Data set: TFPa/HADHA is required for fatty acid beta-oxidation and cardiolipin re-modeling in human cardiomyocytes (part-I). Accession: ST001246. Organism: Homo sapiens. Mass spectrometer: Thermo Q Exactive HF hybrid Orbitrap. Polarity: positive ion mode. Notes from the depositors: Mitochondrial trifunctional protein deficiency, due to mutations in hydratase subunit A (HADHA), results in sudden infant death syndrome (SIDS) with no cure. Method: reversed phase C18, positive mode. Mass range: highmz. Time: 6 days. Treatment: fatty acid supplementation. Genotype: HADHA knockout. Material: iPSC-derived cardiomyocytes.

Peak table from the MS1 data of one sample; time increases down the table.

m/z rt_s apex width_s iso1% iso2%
1663.8793 253 2.2e6 2 101 60
1546.0584 253 2.3e6 2 95 43
1337.7321 253 7.1e5 2 99 41
1563.0851 253 5.6e5 2 83 45
1528.0488 253 4.5e5 2 86 43
1568.0403 254 4.6e6 2 91 51
1590.0218 254 1.8e6 2 92 62
1612.0043 254 6.3e5 3 101 78
1265.7350 256 1.0e6 3 71 28
1654.0421 256 6.7e5 3 98 53
1740.0429 257 1.1e6 2 99 54
1762.0238 257 5.5e5 2 111 59
1718.0627 257 6.7e5 2 93 53
1814.0556 260 7.1e5 3 - -
1742.0576 260 5.7e5 3 - -
1792.0737 261 1.9e6 3 107 61
1770.0921 261 1.4e6 3 110 60
1815.0582 261 7.6e5 3 - -
1743.0613 261 5.9e5 3 - -
1720.0771 261 4.7e5 2 94 49
1460.0697 261 1.1e6 2 88 47
1510.0856 261 4.7e5 2 99 56
1227.7584 262 2.8e6 3 69 30
1249.7405 262 1.1e7 3 68 28
1560.1015 268 8.2e5 2 82 -
1586.1186 269 1.2e6 2 87 44
1536.1028 269 1.0e6 2 87 42
1612.1386 269 4.6e5 2 98 47
1584.1016 269 4.5e5 2 90 -
1586.1168 273 7.6e5 2 95 -
1564.1340 274 3.4e6 3 97 50
1203.7353 274 9.9e5 3 67 26
1251.7549 274 4.6e5 2 68 34
1601.0753 274 7.7e5 2 94 67
1579.0938 275 1.4e6 2 90 53
1557.1130 275 1.3e6 2 99 45
1572.0719 275 6.8e5 2 87 52
1550.0987 275 4.7e5 3 89 52
1500.0978 276 3.4e6 3 91 51
1538.1136 276 1.1e6 4 96 50
1522.0781 276 9.8e5 3 99 55
1507.1193 276 8.6e5 5 78 -
1485.1369 276 6.0e6 4 86 41
1478.1158 276 2.7e6 3 84 43
1453.1320 276 1.9e6 3 82 -
1475.1049 276 7.7e5 5 101 -
1464.6111 276 5.8e5 3 98 -
1441.0686 276 5.3e5 3 87 -
1531.0992 276 4.7e5 4 120 -
1406.1435 277 9.5e7 3 88 41
1459.1212 277 2.7e7 3 88 46
1433.1051 277 7.4e6 3 85 42
1512.0985 277 2.5e6 4 87 44
1417.1352 277 1.2e6 3 171 -
1467.0906 277 1.1e6 5 98 81
1535.1597 277 8.8e5 3 103 41
1439.1532 277 8.5e5 3 79 36
1779.4096 277 6.7e5 3 204 -
1457.0999 277 6.3e5 4 101 -
1459.5992 277 4.5e5 4 46 37
1433.6014 277 4.5e5 4 72 -
1428.1242 278 1.5e7 4 96 40
1428.6259 278 3.4e6 3 53 15
1481.1017 278 3.0e6 4 88 45
1447.1214 278 1.7e6 3 95 55
1454.6136 278 7.2e5 3 207 -
1768.4160 278 5.5e5 3 154 -
1487.0767 278 5.3e5 3 95 -
1480.1512 279 5.3e5 2 - -
1457.6106 279 5.0e5 4 127 -
1509.1390 279 8.3e5 6 81 49
1489.0734 279 7.1e5 5 79 -
1410.1103 280 1.0e6 4 45 -
1409.1066 282 1.1e6 4 - -
1431.0870 282 5.1e5 2 86 -
1484.0638 282 5.2e5 2 80 49
1510.0789 282 4.5e5 2 96 -
1488.1014 282 2.5e6 3 93 43
1434.0507 282 2.2e6 2 72 42
1512.0991 282 2.1e6 3 84 -
1470.0798 282 8.4e5 3 93 50
1593.0979 283 6.0e5 2 99 -
1446.0556 283 4.5e5 3 87 45
1412.0706 283 2.0e7 2 85 39
1462.0853 283 2.9e6 3 89 43
1543.0810 283 7.0e5 3 76 43
1435.1267 283 1.5e6 2 76 39
1483.1160 283 7.0e5 3 - -
1565.0488 283 5.0e5 3 74 44
1496.1087 283 4.7e5 2 96 -
1587.0407 283 4.5e5 3 84 52
1696.0742 285 1.1e6 2 89 47
1649.0883 285 6.1e5 2 92 -
1673.0879 285 3.6e6 2 121 75
1672.0830 285 4.9e5 3 - -
1438.0842 286 1.0e6 4 88 42
1746.0894 286 7.0e5 4 87 43
1641.0871 287 8.2e5 5 101 57
1796.1012 287 3.5e6 3 111 59
1723.1020 287 1.7e6 4 147 -
1774.1220 288 2.8e7 3 104 60
1750.1201 288 1.8e6 3 105 57
1619.1091 289 7.9e6 5 97 51
1791.1465 289 5.3e6 3 97 57
1649.0840 289 2.5e6 3 93 65
1800.1290 289 8.1e5 3 85 45
1669.1249 290 2.9e7 3 97 53
1691.1042 290 1.8e6 3 97 60
1564.3693 290 1.4e6 3 104 -
1574.1479 290 8.6e5 3 82 -
1564.1317 291 2.3e8 3 99 50
1514.1153 291 1.1e8 4 94 -
1487.1539 291 3.4e6 4 88 44
1695.1378 291 1.7e6 4 91 52
1609.0645 291 1.5e6 3 113 83
1563.8903 291 1.4e6 2 88 50
1437.1333 291 8.8e5 4 78 -
1513.8862 291 7.0e5 2 76 40
1570.1480 291 6.6e5 2 - -
1496.0770 291 6.3e5 4 69 -
1635.0844 291 5.5e5 4 110 77
1575.6228 291 7.9e5 3 69 -
1566.5815 291 5.3e5 2 66 -
1464.0991 292 1.3e7 7 87 47
1504.0735 292 8.8e6 3 99 -
1586.1114 292 3.3e6 3 104 54
1454.0564 292 2.5e6 3 103 56
1645.1264 292 2.1e6 4 - -
1536.0972 292 2.0e6 3 108 -
1544.0817 292 1.6e6 3 113 -
1514.3399 292 8.3e5 4 101 -
1527.0558 292 7.1e5 2 60 -
1550.6127 292 4.9e5 3 - -
1614.1316 292 4.9e5 3 84 -
1526.0509 292 4.6e5 2 - -
1590.1456 292 3.9e7 3 98 52
1531.0924 292 5.4e6 3 73 33
1530.0876 292 3.5e6 4 - -
1595.1020 292 2.7e6 3 - -
1566.3219 292 9.9e5 3 - -
1553.0709 292 8.0e5 2 88 -
1523.0948 292 5.3e5 7 - -
1667.1033 292 5.0e5 2 91 -
1675.0935 293 5.7e5 3 - -
1579.0858 293 5.1e5 3 78 62
1471.0370 293 5.1e5 3 83 -
1540.1303 293 6.2e7 3 96 -
1490.1150 293 3.6e7 4 89 45
1616.1617 293 1.6e7 3 103 55
1480.0713 293 3.8e6 4 117 73
1557.1093 293 2.6e6 4 71 -
1562.1096 293 1.6e6 3 86 -
1556.0997 293 1.4e6 5 - -
1561.0639 293 1.1e6 2 - -
1521.0805 293 6.7e5 3 - -
1512.0937 293 6.5e5 4 86 -
1540.3557 293 5.6e5 3 - -
1625.0752 293 5.4e5 2 - -
1463.1532 293 5.3e5 2 - -
1529.0667 294 8.1e5 3 - -
1567.1483 295 1.0e8 3 51 19
1570.1023 295 4.3e6 5 118 71
1548.1047 295 3.3e6 6 74 37
1494.1396 295 2.5e6 4 71 42
1646.1314 295 2.4e6 7 88 48
1622.1244 295 2.3e6 4 56 -
1589.1335 295 1.3e6 6 - -
1587.0748 295 7.9e5 3 - -
1522.0854 295 7.9e5 13 - -
1676.1078 295 7.5e5 6 63 47
1942.3987 295 5.0e5 3 111 -
1962.8848 295 4.6e5 4 - -
1516.1326 295 5.0e8 4 92 46
1596.1185 295 1.2e7 4 100 52
1506.0906 295 1.1e7 4 137 89
1516.3594 295 3.2e6 5 92 46
1528.6251 295 1.4e6 4 - -
1516.4276 295 1.4e6 4 94 -
1553.1247 295 9.7e5 3 - -
1895.9079 295 8.2e5 3 - -
1501.0997 295 6.9e5 3 - -
1922.3981 295 5.3e5 3 49 -
1956.9065 295 5.0e5 4 - -
1488.0977 295 4.6e5 3 - -
1553.6330 295 4.5e5 3 - -
1515.9020 296 3.1e6 3 96 51
1475.1519 296 3.0e6 4 97 45
1516.9507 296 2.2e6 4 48 -
1906.9047 296 1.4e6 3 46 21
1906.4086 296 1.3e6 3 87 41
1516.8380 296 1.0e6 3 - -
1935.8983 296 5.9e5 2 - -
1942.8830 296 5.8e5 5 - -
1914.8861 296 5.3e5 3 - -
1563.6190 296 5.2e5 4 - -
1922.8843 296 4.7e5 3 - -
1916.8956 296 4.4e5 3 289 -
1538.1118 297 8.4e6 4 108 -
1546.0973 297 4.5e6 3 101 -
1255.7878 297 3.7e6 4 72 29
